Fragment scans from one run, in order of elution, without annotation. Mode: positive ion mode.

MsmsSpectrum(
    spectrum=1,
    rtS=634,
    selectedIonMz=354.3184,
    x=[77.0059, 121.0688, 147.0821, 295.2858, 313.2945, 314.2941, 331.3022, 332.3088, 349.3176, 354.3172],
    height=[22, 11, 14, 11, 28, 15, 100, 33, 21, 54]
)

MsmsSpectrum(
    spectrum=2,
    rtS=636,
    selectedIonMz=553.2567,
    x=[109.0986, 181.0819, 371.1027, 383.3281, 413.7846, 527.9979, 533.3619, 536.9979, 550.6204, 553.2597],
    height=[8, 7, 5, 7, 6, 11, 6, 10, 7, 100]
)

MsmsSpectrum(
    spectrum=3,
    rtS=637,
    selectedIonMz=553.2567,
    x=[85.0672, 359.0430, 393.2932, 429.2358, 497.4741, 536.9933, 550.6248, 551.2735, 551.3394, 553.2525],
    height=[17, 20, 16, 16, 23, 35, 24, 19, 22, 100]
)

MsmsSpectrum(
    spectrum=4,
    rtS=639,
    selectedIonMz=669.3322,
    x=[181.0268, 184.0731, 189.0333, 227.0484, 369.1798, 557.1995, 613.2723, 614.2676, 643.6002, 669.3298],
    height=[60, 14, 11, 7, 25, 12, 16, 9, 8, 100]
)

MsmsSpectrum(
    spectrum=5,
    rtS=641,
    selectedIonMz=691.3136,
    x=[79.0583, 81.0683, 86.0976, 184.0753, 209.0813, 257.0556, 313.1130, 478.3208, 615.2195, 691.3126],
    height=[9, 12, 9, 23, 9, 10, 9, 12, 9, 100]
)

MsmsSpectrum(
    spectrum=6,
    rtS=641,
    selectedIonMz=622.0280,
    x=[184.0730, 331.9520, 372.9781, 415.9711, 477.9756, 540.0111, 558.0032, 601.5364, 619.5460, 622.0289],
    height=[4, 11, 4, 3, 4, 7, 4, 8, 9, 100]
)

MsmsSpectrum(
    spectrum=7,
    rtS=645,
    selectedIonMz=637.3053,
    x=[147.1172, 239.0480, 337.0238, 393.0864, 469.1191, 525.1781, 526.1835, 581.2403, 582.2470, 637.3062],
    height=[7, 4, 23, 15, 4, 16, 5, 44, 17, 100]
)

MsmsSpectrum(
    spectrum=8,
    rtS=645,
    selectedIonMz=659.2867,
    x=[87.0450, 121.1036, 233.1769, 252.8207, 307.2389, 337.0243, 475.1503, 583.0050, 616.1809, 659.2883],
    height=[4, 3, 3, 4, 3, 3, 3, 3, 3, 100]
)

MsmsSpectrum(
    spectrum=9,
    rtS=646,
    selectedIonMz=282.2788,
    x=[111.1148, 113.1023, 125.0964, 141.1287, 177.1658, 198.1826, 206.2034, 213.2077, 230.9848, 282.2770],
    height=[15, 18, 22, 16, 21, 16, 18, 23, 17, 100]
)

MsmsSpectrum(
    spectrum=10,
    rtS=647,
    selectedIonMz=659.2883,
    x=[124.9633, 143.0992, 211.0911, 282.0987, 331.2213, 341.1548, 375.1510, 422.8521, 533.2997, 659.2812],
    height=[16, 14, 29, 15, 17, 19, 14, 14, 16, 100]
)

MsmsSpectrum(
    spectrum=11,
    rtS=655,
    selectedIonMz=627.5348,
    x=[85.0660, 85.1035, 120.0898, 145.1031, 160.1087, 244.1329, 299.1651, 413.2923, 489.2235, 627.5350],
    height=[12, 14, 12, 22, 13, 13, 14, 14, 12, 100]
)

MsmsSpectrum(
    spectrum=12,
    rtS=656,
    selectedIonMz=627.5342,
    x=[111.1164, 153.0035, 207.0338, 266.9984, 313.1680, 360.0306, 397.1837, 625.0676, 625.3220, 627.5356],
    height=[14, 16, 13, 14, 14, 13, 14, 15, 18, 100]
)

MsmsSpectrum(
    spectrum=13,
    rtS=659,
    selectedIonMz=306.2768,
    x=[124.0852, 199.0103, 209.0802, 218.8643, 265.0655, 289.1423, 304.1448, 304.2529, 304.2994, 306.2778],
    height=[1, 1, 2, 1, 1, 2, 1, 1, 1, 100]
)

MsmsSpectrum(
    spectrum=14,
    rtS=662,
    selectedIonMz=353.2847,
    x=[75.0273, 99.0646, 113.0756, 117.0732, 129.0816, 131.0929, 132.0904, 147.0810, 313.2941, 331.3011],
    height=[21, 28, 13, 20, 14, 12, 13, 16, 40, 100]
)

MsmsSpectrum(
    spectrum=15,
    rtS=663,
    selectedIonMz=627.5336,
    x=[105.0688, 135.0673, 203.1806, 233.9622, 254.2291, 341.3076, 389.2578, 570.3580, 625.2838, 627.5334],
    height=[9, 8, 10, 9, 10, 17, 10, 8, 11, 100]
)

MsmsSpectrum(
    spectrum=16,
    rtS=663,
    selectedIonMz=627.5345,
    x=[93.0691, 95.0857, 119.0870, 143.0856, 145.0411, 155.0222, 233.1909, 341.3058, 391.3080, 627.5344],
    height=[13, 15, 16, 19, 11, 12, 12, 24, 12, 100]
)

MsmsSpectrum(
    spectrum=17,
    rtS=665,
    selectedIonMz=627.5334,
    x=[81.0705, 83.0869, 91.0532, 104.1088, 176.1626, 237.1167, 341.3035, 342.3031, 368.3415, 627.5312],
    height=[31, 25, 18, 20, 16, 15, 20, 20, 22, 100]
)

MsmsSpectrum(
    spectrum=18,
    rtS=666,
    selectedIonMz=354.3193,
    x=[77.0060, 113.0792, 131.0889, 147.0853, 313.2943, 314.2915, 331.3032, 332.3112, 349.3135, 354.3211],
    height=[26, 10, 16, 10, 38, 16, 100, 16, 9, 25]
)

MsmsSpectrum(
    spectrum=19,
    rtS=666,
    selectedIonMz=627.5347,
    x=[105.0723, 145.0988, 153.0048, 171.0171, 267.0018, 303.1607, 341.3027, 625.2750, 625.3027, 627.5406],
    height=[12, 11, 15, 12, 11, 12, 20, 12, 12, 100]
)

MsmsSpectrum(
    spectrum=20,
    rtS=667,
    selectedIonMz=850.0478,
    x=[184.0743, 225.9316, 236.9547, 248.9183, 319.9317, 675.9747, 808.0001, 808.1047, 809.0079, 846.6260],
    height=[100, 8, 15, 8, 10, 9, 97, 8, 16, 7]
)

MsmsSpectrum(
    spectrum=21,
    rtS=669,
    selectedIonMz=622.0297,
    x=[254.9246, 267.9433, 275.2726, 290.9268, 310.3112, 331.9629, 475.9926, 477.9845, 540.0096, 622.0295],
    height=[4, 6, 3, 3, 15, 4, 4, 5, 9, 100]
)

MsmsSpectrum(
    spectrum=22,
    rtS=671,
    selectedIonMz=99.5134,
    x=[76.9314, 77.9876, 78.9993, 79.9988, 83.9340, 88.0047, 89.0038, 97.0101, 98.0090],
    height=[5, 9, 9, 22, 8, 99, 45, 100, 32]
)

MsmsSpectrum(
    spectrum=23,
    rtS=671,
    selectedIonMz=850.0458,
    x=[125.0005, 184.0742, 254.9780, 299.9256, 478.3244, 675.9712, 808.0077, 809.0070, 846.6161, 850.0404],
    height=[10, 55, 6, 9, 7, 7, 100, 23, 7, 11]
)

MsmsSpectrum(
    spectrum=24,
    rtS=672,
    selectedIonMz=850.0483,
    x=[184.0739, 235.0002, 246.9230, 309.2733, 391.9405, 497.2168, 808.0010, 809.0067, 846.6304, 847.6365],
    height=[100, 7, 9, 9, 7, 7, 58, 14, 10, 7]
)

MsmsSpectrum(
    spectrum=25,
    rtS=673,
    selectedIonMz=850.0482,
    x=[125.0016, 133.0880, 175.1055, 184.0739, 245.9300, 319.9340, 563.9572, 808.0023, 808.9997, 846.6624],
    height=[11, 10, 8, 100, 8, 9, 9, 76, 14, 9]
)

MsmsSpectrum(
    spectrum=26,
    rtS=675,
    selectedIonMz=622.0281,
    x=[135.1137, 227.9278, 248.9187, 267.9376, 269.9427, 310.3107, 393.9716, 413.9830, 540.0001, 622.0296],
    height=[4, 7, 6, 7, 5, 6, 4, 5, 13, 100]
)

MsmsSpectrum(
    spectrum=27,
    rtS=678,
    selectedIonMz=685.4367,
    x=[123.0407, 160.0829, 257.1060, 353.2887, 385.1606, 419.1406, 605.0192, 613.8140, 683.4269, 685.4307],
    height=[11, 11, 12, 34, 12, 11, 13, 14, 12, 100]
)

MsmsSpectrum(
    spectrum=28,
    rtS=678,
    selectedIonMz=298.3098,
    x=[111.0443, 115.9656, 127.0740, 135.1212, 144.1395, 155.1084, 233.9086, 236.9865, 279.2290, 298.3117],
    height=[7, 7, 4, 8, 7, 4, 6, 6, 6, 100]
)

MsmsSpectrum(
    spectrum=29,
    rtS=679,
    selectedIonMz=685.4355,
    x=[184.0737, 197.0807, 208.0376, 227.0448, 299.0586, 353.2805, 354.2828, 368.1348, 683.4200, 685.4338],
    height=[6, 7, 6, 6, 6, 11, 6, 5, 7, 100]
)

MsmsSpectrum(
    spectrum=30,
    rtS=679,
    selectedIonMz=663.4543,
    x=[184.0746, 327.0794, 342.1628, 383.1402, 439.2105, 495.2691, 496.2728, 551.3361, 607.3896, 643.5831],
    height=[84, 29, 24, 32, 51, 100, 31, 44, 32, 25]
)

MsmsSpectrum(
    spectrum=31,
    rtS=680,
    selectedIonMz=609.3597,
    x=[85.1014, 86.1018, 104.1063, 137.0567, 139.0393, 162.9918, 233.0793, 256.1181, 313.2833, 609.3631],
    height=[10, 8, 12, 13, 11, 9, 9, 16, 8, 100]
)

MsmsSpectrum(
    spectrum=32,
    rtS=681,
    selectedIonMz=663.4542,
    x=[184.0740, 327.0769, 383.1370, 439.1957, 495.2672, 496.2687, 551.3353, 607.3857, 643.5917, 663.4502],
    height=[37, 63, 32, 19, 78, 51, 39, 42, 30, 100]
)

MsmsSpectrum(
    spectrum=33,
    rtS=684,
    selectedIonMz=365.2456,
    x=[109.0330, 123.0428, 123.0800, 147.1198, 253.1431, 274.0518, 305.2067, 307.1781, 327.1959, 365.2429],
    height=[15, 10, 10, 10, 10, 14, 10, 12, 11, 100]
)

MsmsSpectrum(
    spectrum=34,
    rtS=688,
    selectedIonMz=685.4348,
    x=[97.1058, 184.0740, 259.2387, 353.2834, 354.2854, 369.3583, 524.4165, 553.3291, 683.4294, 685.4359],
    height=[2, 11, 3, 3, 3, 2, 2, 2, 2, 100]
)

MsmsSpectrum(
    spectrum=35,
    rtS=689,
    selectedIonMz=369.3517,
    x=[83.0867, 107.0869, 109.0998, 121.1010, 129.0540, 133.1013, 147.1197, 203.1833, 229.1979, 369.3512],
    height=[22, 20, 34, 19, 28, 18, 28, 25, 21, 100]
)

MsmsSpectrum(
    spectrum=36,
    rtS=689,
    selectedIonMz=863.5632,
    x=[86.0975, 95.0831, 184.0742, 264.2702, 603.5331, 604.5399, 846.6140, 847.6237, 861.5417, 861.6149],
    height=[10, 11, 86, 72, 100, 35, 44, 14, 20, 15]
)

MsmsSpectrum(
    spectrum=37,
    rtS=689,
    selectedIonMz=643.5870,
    x=[121.0155, 131.0902, 137.0137, 163.1175, 171.0125, 173.9961, 184.0682, 387.9734, 640.3630, 643.5894],
    height=[90, 26, 32, 17, 26, 18, 18, 18, 19, 100]
)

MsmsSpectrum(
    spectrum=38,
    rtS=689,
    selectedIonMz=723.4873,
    x=[184.0738, 327.0781, 383.1437, 495.2693, 551.3337, 663.4536, 664.4553, 685.4371, 686.4362, 687.4500],
    height=[45, 16, 19, 17, 10, 27, 13, 100, 23, 10]
)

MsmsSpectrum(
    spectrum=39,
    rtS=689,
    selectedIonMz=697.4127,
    x=[99.0453, 184.0783, 191.1074, 283.1142, 385.1924, 442.2044, 676.6011, 694.5896, 695.3482, 697.4119],
    height=[8, 11, 7, 8, 10, 8, 11, 12, 9, 100]
)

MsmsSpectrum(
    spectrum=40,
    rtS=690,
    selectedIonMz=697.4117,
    x=[184.0857, 277.1812, 356.0945, 443.1875, 487.3318, 590.6007, 675.6060, 694.5853, 695.4284, 697.4141],
    height=[11, 11, 9, 9, 11, 9, 11, 9, 12, 100]
)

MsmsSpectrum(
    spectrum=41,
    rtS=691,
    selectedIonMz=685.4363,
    x=[118.0866, 125.0058, 184.0736, 184.9690, 353.2914, 355.0500, 371.0957, 642.1873, 678.4609, 685.4373],
    height=[2, 2, 6, 2, 7, 2, 2, 2, 2, 100]
)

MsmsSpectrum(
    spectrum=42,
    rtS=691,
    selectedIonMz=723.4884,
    x=[184.0727, 383.1442, 439.2030, 495.2665, 496.2706, 551.3273, 663.4547, 664.4603, 685.4384, 686.4395],
    height=[52, 11, 13, 16, 14, 15, 19, 17, 100, 30]
)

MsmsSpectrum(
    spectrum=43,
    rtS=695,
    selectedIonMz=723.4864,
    x=[184.0747, 383.1415, 439.2014, 495.2679, 551.3292, 607.3875, 663.4541, 664.4578, 685.4343, 686.4367],
    height=[27, 13, 13, 15, 14, 13, 73, 22, 100, 37]
)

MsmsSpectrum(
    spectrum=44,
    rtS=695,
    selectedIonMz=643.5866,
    x=[121.0141, 133.0866, 137.0098, 171.0148, 204.1001, 256.1277, 262.2540, 264.2709, 640.4131, 643.5918],
    height=[55, 40, 51, 100, 55, 41, 46, 52, 42, 98]
)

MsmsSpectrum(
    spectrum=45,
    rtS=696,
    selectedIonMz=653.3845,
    x=[104.1083, 123.0425, 137.0589, 165.0328, 184.0749, 189.0544, 211.1370, 614.6094, 650.3379, 653.3873],
    height=[11, 13, 8, 7, 30, 8, 7, 7, 14, 100]
)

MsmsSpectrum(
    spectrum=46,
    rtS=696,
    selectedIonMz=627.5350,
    x=[95.0876, 121.0141, 123.0413, 261.1103, 299.0667, 341.3057, 355.0706, 371.1061, 625.3075, 627.5330],
    height=[23, 13, 21, 14, 16, 21, 21, 15, 30, 100]
)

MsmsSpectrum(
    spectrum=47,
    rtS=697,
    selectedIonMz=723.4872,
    x=[184.0739, 383.1408, 439.2025, 495.2659, 551.3260, 607.3915, 663.4537, 664.4529, 685.4354, 686.4427],
    height=[13, 9, 19, 36, 12, 12, 38, 12, 100, 32]
)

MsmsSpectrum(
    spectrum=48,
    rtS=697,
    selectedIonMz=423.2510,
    x=[171.0025, 174.9898, 181.0531, 189.0065, 209.0830, 341.1967, 359.2091, 377.2209, 379.2147, 395.2340],
    height=[16, 28, 30, 25, 17, 31, 72, 100, 49, 59]
)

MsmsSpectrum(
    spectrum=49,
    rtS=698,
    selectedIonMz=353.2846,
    x=[75.0268, 99.0624, 101.0424, 121.0678, 165.0878, 331.3032, 336.1604, 349.3107, 351.2060, 353.2850],
    height=[15, 16, 11, 15, 13, 57, 11, 11, 11, 100]
)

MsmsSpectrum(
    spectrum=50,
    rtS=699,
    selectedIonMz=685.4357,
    x=[95.0888, 106.9767, 179.0670, 184.0752, 191.1019, 327.0763, 341.0230, 353.2857, 406.3246, 685.4347],
    height=[1, 1, 1, 3, 1, 1, 1, 3, 1, 100]
)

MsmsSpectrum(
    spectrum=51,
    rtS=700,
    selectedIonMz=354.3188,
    x=[77.0062, 97.0450, 99.0652, 101.0436, 147.0852, 313.2949, 314.2961, 331.3031, 332.3049, 354.3203],
    height=[19, 12, 20, 17, 12, 18, 19, 100, 28, 28]
)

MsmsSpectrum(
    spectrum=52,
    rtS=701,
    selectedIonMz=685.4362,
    x=[184.0733, 209.0815, 384.1420, 445.2571, 552.3345, 630.2499, 665.4568, 682.3222, 683.4030, 685.4351],
    height=[3, 1, 1, 1, 1, 1, 1, 1, 1, 100]
)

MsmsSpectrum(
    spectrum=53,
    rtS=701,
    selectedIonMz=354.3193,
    x=[75.0264, 99.0621, 117.0759, 129.0715, 295.2772, 313.2962, 314.2959, 331.3037, 332.3086, 349.3087],
    height=[13, 11, 19, 9, 14, 24, 12, 100, 17, 13]
)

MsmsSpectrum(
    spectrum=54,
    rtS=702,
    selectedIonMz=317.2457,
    x=[121.1014, 135.1201, 139.1508, 221.8666, 225.1550, 239.1700, 261.1455, 277.1012, 313.2236, 317.2433],
    height=[8, 6, 6, 6, 11, 6, 7, 6, 7, 100]
)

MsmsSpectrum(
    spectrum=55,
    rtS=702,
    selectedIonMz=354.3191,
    x=[77.0062, 117.0755, 131.0906, 147.0831, 313.2943, 314.2911, 331.3040, 332.3053, 349.3123, 354.3209],
    height=[24, 17, 26, 14, 50, 21, 100, 39, 21, 43]
)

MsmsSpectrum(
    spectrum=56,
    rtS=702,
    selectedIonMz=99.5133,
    x=[78.9980, 88.0039, 89.0029, 97.0108, 98.0099],
    height=[19, 63, 47, 100, 45]
)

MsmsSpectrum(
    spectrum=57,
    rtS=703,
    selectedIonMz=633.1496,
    x=[207.0319, 223.0636, 225.0422, 355.0683, 356.0693, 357.0672, 371.0969, 372.1075, 373.0968, 633.1475],
    height=[6, 7, 4, 5, 4, 10, 8, 6, 12, 100]
)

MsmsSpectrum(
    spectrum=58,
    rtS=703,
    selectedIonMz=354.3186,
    x=[75.0269, 77.0050, 95.0160, 113.0798, 131.0904, 285.0092, 314.2960, 331.3050, 332.3055, 354.3215],
    height=[30, 20, 26, 26, 21, 21, 24, 100, 37, 65]
)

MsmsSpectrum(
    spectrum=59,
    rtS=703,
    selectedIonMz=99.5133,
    x=[78.9982, 79.0181, 88.0066, 89.0039, 97.0102, 98.0085],
    height=[10, 9, 44, 47, 100, 31]
)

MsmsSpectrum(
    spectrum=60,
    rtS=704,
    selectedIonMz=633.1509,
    x=[207.0336, 223.0639, 283.0538, 357.0709, 371.1078, 372.1062, 373.1004, 374.0957, 445.1260, 633.1480],
    height=[5, 3, 2, 6, 3, 4, 7, 3, 2, 100]
)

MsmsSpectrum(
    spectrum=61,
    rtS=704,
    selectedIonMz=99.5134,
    x=[79.0007, 88.0054, 89.0053, 92.0058, 97.0100, 98.0061],
    height=[33, 48, 10, 12, 100, 39]
)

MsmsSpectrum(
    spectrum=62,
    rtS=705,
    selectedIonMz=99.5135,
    x=[79.0002, 80.0033, 88.0077, 89.0034, 93.0034, 97.0105, 97.9173, 98.0094],
    height=[12, 8, 24, 46, 10, 100, 4, 20]
)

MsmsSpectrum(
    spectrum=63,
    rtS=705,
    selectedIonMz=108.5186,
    x=[88.0053, 94.0147, 97.0108, 98.0150, 106.0146],
    height=[8, 25, 17, 100, 18]
)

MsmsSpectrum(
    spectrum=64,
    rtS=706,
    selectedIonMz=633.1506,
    x=[184.0732, 269.9986, 300.0637, 327.1442, 341.1608, 357.0897, 372.0992, 630.3209, 631.3583, 633.1498],
    height=[22, 8, 8, 8, 8, 8, 11, 8, 9, 100]
)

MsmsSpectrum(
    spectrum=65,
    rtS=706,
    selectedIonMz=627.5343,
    x=[184.0694, 223.0762, 266.9986, 299.0662, 341.3057, 357.0663, 371.1037, 372.1012, 625.3716, 627.5331],
    height=[10, 10, 10, 17, 14, 9, 11, 14, 15, 100]
)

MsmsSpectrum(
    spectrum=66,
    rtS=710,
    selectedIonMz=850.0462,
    x=[184.0733, 185.0792, 190.0998, 229.9216, 372.1011, 675.9821, 808.0003, 809.0057, 846.6249, 847.6318],
    height=[100, 18, 5, 5, 7, 10, 100, 14, 13, 11]
)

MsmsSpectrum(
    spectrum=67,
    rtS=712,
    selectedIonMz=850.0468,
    x=[175.9883, 184.0731, 243.0149, 285.0110, 651.4576, 675.9839, 807.9979, 809.0117, 846.6247, 850.0372],
    height=[7, 100, 5, 5, 6, 7, 57, 16, 10, 15]
)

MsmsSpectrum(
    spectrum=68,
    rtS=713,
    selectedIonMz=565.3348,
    x=[170.0543, 211.1326, 264.2850, 281.2961, 309.1335, 309.3247, 319.1556, 481.3634, 505.3459, 565.3405],
    height=[5, 7, 8, 10, 6, 8, 6, 6, 5, 100]
)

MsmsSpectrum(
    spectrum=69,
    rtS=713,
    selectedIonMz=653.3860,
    x=[101.0910, 178.0991, 184.0706, 199.0595, 369.3465, 632.6315, 650.3893, 651.3498, 651.4130, 653.3878],
    height=[6, 5, 12, 5, 5, 7, 8, 7, 12, 100]
)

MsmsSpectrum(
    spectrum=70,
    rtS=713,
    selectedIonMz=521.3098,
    x=[96.0928, 112.9883, 150.0562, 169.0836, 184.0728, 186.0867, 193.0238, 217.1147, 519.2703, 521.3126],
    height=[10, 10, 12, 10, 16, 9, 11, 10, 10, 100]
)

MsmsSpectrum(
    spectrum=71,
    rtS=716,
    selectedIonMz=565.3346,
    x=[211.1379, 251.0410, 282.2806, 310.3080, 311.3206, 431.3263, 563.1193, 563.3052, 563.3458, 565.3359],
    height=[8, 8, 10, 16, 11, 9, 11, 12, 9, 100]
)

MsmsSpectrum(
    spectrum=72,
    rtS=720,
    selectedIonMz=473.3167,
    x=[123.0445, 155.0113, 249.0690, 305.1286, 361.1913, 362.1954, 363.1985, 417.2587, 418.2576, 473.3195],
    height=[12, 12, 59, 58, 100, 19, 17, 61, 21, 72]
)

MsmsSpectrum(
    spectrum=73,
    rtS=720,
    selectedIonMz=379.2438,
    x=[126.0952, 184.0740, 223.0995, 251.1181, 291.1532, 341.2103, 370.2382, 371.2441, 371.7387, 379.2455],
    height=[12, 100, 10, 17, 10, 9, 22, 12, 13, 21]
)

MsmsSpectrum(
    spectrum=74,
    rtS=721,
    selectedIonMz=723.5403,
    x=[146.9824, 184.0741, 495.2638, 540.4744, 607.3937, 663.4548, 664.4575, 685.4364, 686.4424, 723.5345],
    height=[20, 75, 52, 52, 26, 23, 20, 96, 41, 100]
)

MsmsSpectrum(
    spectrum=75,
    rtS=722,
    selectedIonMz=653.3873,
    x=[88.0497, 97.0686, 140.0648, 184.0745, 255.1042, 255.1393, 365.2455, 378.2966, 651.6486, 653.3889],
    height=[5, 5, 4, 17, 4, 4, 5, 5, 6, 100]
)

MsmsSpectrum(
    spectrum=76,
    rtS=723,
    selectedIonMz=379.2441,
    x=[184.0752, 203.0428, 244.0080, 251.1268, 320.1791, 370.2279, 370.7397, 371.2361, 371.7343, 379.2400],
    height=[100, 20, 18, 32, 19, 26, 42, 25, 29, 60]
)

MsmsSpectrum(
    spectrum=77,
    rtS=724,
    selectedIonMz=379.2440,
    x=[133.0789, 184.0735, 188.0365, 251.1246, 262.2508, 340.7025, 370.2409, 377.1865, 377.2732, 379.2402],
    height=[22, 100, 22, 59, 22, 31, 27, 27, 23, 44]
)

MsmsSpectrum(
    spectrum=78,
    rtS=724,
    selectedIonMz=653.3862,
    x=[84.0820, 184.0712, 271.1159, 294.2284, 402.2233, 435.1639, 589.4429, 649.4122, 651.4019, 653.3876],
    height=[4, 10, 8, 4, 4, 4, 5, 5, 7, 100]
)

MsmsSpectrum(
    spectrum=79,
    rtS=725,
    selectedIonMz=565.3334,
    x=[95.0502, 133.0676, 147.1173, 183.0601, 184.0747, 282.2808, 310.3110, 496.3557, 507.2907, 565.3360],
    height=[6, 5, 5, 9, 8, 21, 20, 6, 7, 100]
)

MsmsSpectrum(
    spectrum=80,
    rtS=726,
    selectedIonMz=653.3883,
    x=[184.0752, 184.9731, 265.2691, 335.1541, 371.1888, 444.1698, 561.6679, 632.6176, 633.6484, 653.3855],
    height=[25, 6, 9, 8, 8, 5, 7, 12, 6, 100]
)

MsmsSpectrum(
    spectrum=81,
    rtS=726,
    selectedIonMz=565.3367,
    x=[81.0690, 172.0558, 282.2793, 294.2523, 295.2448, 309.1248, 310.3114, 311.3113, 408.2743, 565.3359],
    height=[5, 4, 15, 5, 6, 4, 10, 6, 5, 100]
)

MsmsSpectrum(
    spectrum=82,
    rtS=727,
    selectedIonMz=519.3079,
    x=[111.1172, 207.0309, 281.0606, 327.1187, 383.1867, 384.1880, 402.1835, 471.2120, 498.2863, 519.3087],
    height=[17, 18, 16, 13, 13, 17, 18, 14, 13, 100]
)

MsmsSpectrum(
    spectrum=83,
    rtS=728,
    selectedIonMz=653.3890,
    x=[113.0637, 157.9862, 227.1777, 266.2823, 339.2810, 353.1312, 582.2858, 632.6363, 650.4635, 653.3891],
    height=[9, 5, 6, 7, 7, 5, 5, 7, 7, 100]
)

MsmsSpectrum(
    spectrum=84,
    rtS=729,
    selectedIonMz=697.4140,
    x=[125.0014, 184.0737, 185.0770, 697.4111],
    height=[7, 100, 5, 17]
)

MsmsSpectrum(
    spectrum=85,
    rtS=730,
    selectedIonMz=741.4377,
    x=[184.0745, 186.0760, 204.0890, 207.0330, 251.1250, 253.1051, 255.1210, 285.1845, 472.2165, 741.4366],
    height=[57, 12, 9, 7, 13, 8, 9, 7, 7, 100]
)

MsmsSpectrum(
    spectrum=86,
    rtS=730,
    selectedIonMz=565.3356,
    x=[184.0743, 282.2809, 283.2810, 299.3040, 309.3423, 310.3116, 311.3113, 327.3374, 492.6972, 565.3317],
    height=[12, 55, 14, 11, 8, 48, 9, 6, 7, 100]
)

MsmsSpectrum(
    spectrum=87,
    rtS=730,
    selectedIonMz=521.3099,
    x=[81.0744, 123.0426, 354.7265, 356.2601, 443.2455, 470.2748, 481.2424, 481.2818, 504.4241, 521.3058],
    height=[13, 12, 7, 7, 7, 7, 8, 7, 12, 100]
)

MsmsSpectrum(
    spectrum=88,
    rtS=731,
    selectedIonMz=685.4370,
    x=[159.1148, 184.0784, 198.1474, 272.9549, 295.2378, 297.0833, 371.0994, 429.0903, 682.6411, 685.4310],
    height=[12, 23, 11, 12, 17, 13, 13, 15, 12, 100]
)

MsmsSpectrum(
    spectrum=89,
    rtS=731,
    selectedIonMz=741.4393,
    x=[125.0010, 149.1375, 184.0724, 235.1361, 285.0159, 375.2242, 403.2316, 473.3584, 480.3799, 741.4397],
    height=[16, 13, 96, 11, 12, 9, 9, 11, 8, 100]
)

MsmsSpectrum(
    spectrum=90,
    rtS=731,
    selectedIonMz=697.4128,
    x=[125.0012, 184.0744, 185.0753, 697.4143],
    height=[5, 100, 5, 20]
)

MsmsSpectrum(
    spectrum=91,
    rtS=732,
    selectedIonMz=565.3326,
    x=[203.1099, 281.2961, 282.2804, 283.2762, 310.3085, 311.3142, 327.3416, 353.1542, 563.3454, 565.3347],
    height=[8, 9, 65, 10, 50, 18, 10, 6, 7, 100]
)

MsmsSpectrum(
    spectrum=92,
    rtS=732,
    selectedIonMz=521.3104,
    x=[123.0880, 156.0730, 162.9862, 181.1613, 184.0751, 203.0724, 275.0438, 418.5156, 519.2342, 521.3049],
    height=[6, 7, 7, 7, 15, 6, 7, 7, 6, 100]
)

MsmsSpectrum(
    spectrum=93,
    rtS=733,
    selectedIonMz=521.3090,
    x=[98.1112, 179.0665, 184.0730, 185.0779, 210.1870, 227.0443, 281.0491, 293.1350, 318.1004, 521.3101],
    height=[6, 8, 11, 6, 10, 7, 9, 7, 7, 100]
)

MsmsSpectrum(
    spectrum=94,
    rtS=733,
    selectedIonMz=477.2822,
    x=[153.0054, 153.0573, 165.0249, 172.0106, 183.0610, 227.1091, 443.3954, 475.3455, 475.4001, 477.2828],
    height=[17, 10, 10, 9, 11, 10, 9, 11, 11, 100]
)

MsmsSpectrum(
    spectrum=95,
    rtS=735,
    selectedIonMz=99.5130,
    x=[78.9983, 79.9985, 83.9976, 88.0055, 89.0014, 97.0115, 97.1217, 98.0089],
    height=[10, 8, 17, 77, 27, 100, 7, 12]
)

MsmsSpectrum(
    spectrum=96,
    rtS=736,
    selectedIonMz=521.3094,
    x=[125.0986, 249.9747, 265.2567, 272.0036, 289.1707, 331.1822, 439.3232, 518.3328, 519.3472, 521.3082],
    height=[4, 4, 4, 4, 6, 4, 4, 5, 5, 100]
)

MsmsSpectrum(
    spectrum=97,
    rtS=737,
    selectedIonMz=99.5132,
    x=[78.9990, 79.9969, 88.0054, 89.0038, 93.0599, 97.0112, 97.0912, 98.0079],
    height=[5, 9, 40, 13, 3, 100, 5, 27]
)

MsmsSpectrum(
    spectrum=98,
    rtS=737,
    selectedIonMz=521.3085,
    x=[126.1010, 191.0071, 192.9834, 309.0031, 325.1570, 346.9725, 463.2276, 519.2761, 519.3385, 521.3068],
    height=[6, 6, 5, 6, 5, 6, 6, 6, 7, 100]
)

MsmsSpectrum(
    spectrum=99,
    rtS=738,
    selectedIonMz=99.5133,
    x=[79.0007, 88.0054, 88.9995, 93.0033, 94.9334, 95.9520, 97.0116, 98.0044],
    height=[34, 100, 28, 14, 10, 12, 33, 22]
)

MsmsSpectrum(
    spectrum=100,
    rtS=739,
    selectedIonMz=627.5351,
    x=[97.0649, 97.1024, 124.1269, 144.0135, 147.1189, 197.0881, 227.1776, 341.3002, 625.3055, 627.5286],
    height=[13, 13, 14, 18, 15, 15, 20, 13, 13, 100]
)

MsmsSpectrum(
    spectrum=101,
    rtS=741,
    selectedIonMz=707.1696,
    x=[149.0438, 184.0724, 224.0696, 299.0643, 300.0670, 301.0594, 357.0639, 371.1030, 373.0979, 707.1676],
    height=[5, 6, 5, 7, 5, 7, 9, 9, 6, 100]
)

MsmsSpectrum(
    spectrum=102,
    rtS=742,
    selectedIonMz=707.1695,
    x=[184.0726, 185.0747, 281.0516, 300.0645, 356.0703, 373.1025, 431.0871, 447.1188, 703.5698, 707.1672],
    height=[10, 9, 4, 5, 4, 5, 4, 6, 4, 100]
)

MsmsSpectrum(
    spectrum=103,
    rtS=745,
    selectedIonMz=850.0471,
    x=[125.0028, 184.0735, 185.0802, 245.9386, 319.9351, 543.9540, 675.9798, 808.0023, 809.0273, 850.0507],
    height=[10, 100, 7, 6, 9, 8, 7, 97, 12, 9]
)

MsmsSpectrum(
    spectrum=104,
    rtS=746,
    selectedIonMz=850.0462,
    x=[125.0028, 183.0618, 184.0751, 185.0782, 445.1206, 559.5195, 675.9612, 807.9994, 809.0073, 850.0540],
    height=[7, 6, 59, 6, 5, 5, 5, 100, 18, 9]
)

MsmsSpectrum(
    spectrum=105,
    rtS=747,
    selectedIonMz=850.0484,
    x=[125.0074, 184.0752, 185.0790, 245.9371, 355.0714, 563.9532, 675.9802, 807.9969, 809.0114, 850.0520],
    height=[6, 100, 11, 14, 5, 5, 6, 79, 21, 5]
)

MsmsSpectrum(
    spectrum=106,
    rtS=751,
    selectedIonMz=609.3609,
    x=[86.0965, 123.0446, 168.0254, 183.0574, 184.0742, 266.9970, 281.3105, 308.2940, 355.0650, 609.3594],
    height=[5, 5, 4, 6, 4, 3, 3, 3, 4, 100]
)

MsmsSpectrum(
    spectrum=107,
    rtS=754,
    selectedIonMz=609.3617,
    x=[184.0732, 185.0768, 202.0933, 229.1421, 264.2675, 356.0703, 537.2756, 606.2888, 607.3110, 609.3616],
    height=[17, 5, 4, 3, 4, 5, 4, 3, 4, 100]
)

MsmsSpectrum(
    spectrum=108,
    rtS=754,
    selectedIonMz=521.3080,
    x=[85.0686, 100.0862, 111.0827, 111.1143, 177.0940, 190.9012, 296.1936, 299.0549, 518.2419, 521.3074],
    height=[3, 4, 4, 4, 4, 4, 4, 6, 4, 100]
)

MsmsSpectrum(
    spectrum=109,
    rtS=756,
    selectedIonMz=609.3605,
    x=[104.1090, 132.9803, 184.0722, 229.1078, 282.0545, 326.3002, 541.6945, 606.4227, 607.2969, 609.3610],
    height=[3, 4, 5, 3, 3, 3, 3, 4, 4, 100]
)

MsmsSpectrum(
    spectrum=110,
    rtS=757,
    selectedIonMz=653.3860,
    x=[140.0712, 171.0070, 184.0740, 264.2690, 282.2831, 337.1704, 407.2944, 651.2090, 651.3179, 653.3873],
    height=[4, 4, 6, 14, 5, 4, 5, 4, 4, 100]
)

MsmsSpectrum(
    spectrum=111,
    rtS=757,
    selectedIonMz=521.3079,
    x=[167.0570, 184.0745, 199.0551, 212.0291, 300.0659, 415.0370, 472.0053, 477.2863, 519.3629, 521.3077],
    height=[6, 6, 5, 7, 7, 6, 5, 5, 9, 100]
)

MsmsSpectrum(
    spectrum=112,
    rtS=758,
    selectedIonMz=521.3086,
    x=[94.0402, 124.9997, 147.0662, 235.1324, 271.1122, 281.0479, 300.0602, 339.2909, 519.3455, 521.3081],
    height=[4, 5, 5, 4, 4, 7, 5, 4, 4, 100]
)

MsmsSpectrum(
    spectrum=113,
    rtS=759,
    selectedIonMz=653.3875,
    x=[243.1235, 264.2679, 265.2705, 631.6141, 631.6487, 632.5883, 632.6389, 650.4413, 650.6360, 653.3847],
    height=[4, 8, 7, 5, 3, 4, 5, 5, 4, 100]
)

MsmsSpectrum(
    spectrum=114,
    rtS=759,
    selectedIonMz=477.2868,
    x=[217.0359, 253.0414, 254.0493, 309.1012, 365.1706, 366.1626, 421.2295, 461.2625, 475.4011, 477.2834],
    height=[10, 33, 10, 16, 42, 20, 18, 9, 10, 100]
)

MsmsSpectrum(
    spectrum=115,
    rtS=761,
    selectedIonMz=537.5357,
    x=[281.2936, 282.2788, 283.2855, 299.3043, 309.1050, 365.1696, 421.2293, 477.2924, 499.2790, 537.5317],
    height=[19, 100, 28, 23, 18, 18, 18, 27, 12, 53]
)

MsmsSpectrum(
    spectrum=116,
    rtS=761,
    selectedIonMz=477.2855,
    x=[133.1006, 137.0091, 137.0580, 253.0470, 309.1094, 365.1673, 421.2375, 439.2360, 446.8318, 477.2831],
    height=[7, 14, 9, 9, 7, 15, 9, 8, 7, 100]
)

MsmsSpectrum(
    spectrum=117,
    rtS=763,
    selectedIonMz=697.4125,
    x=[184.0745, 264.2680, 265.2743, 282.2790, 502.4970, 520.5054, 521.5109, 682.5626, 683.5692, 697.4137],
    height=[26, 100, 10, 17, 10, 26, 12, 17, 12, 86]
)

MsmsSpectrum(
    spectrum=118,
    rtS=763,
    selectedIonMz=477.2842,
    x=[190.9099, 227.0210, 251.0469, 365.1842, 366.1714, 419.2276, 421.2248, 475.2774, 475.4007, 477.2827],
    height=[5, 5, 5, 9, 8, 5, 8, 6, 8, 100]
)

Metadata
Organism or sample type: Mus musculus
Instrument: maXis 4G
Setting: germ-free
Material: peripheral blood plasma
Extract: methanol
Dose: undiluted
Data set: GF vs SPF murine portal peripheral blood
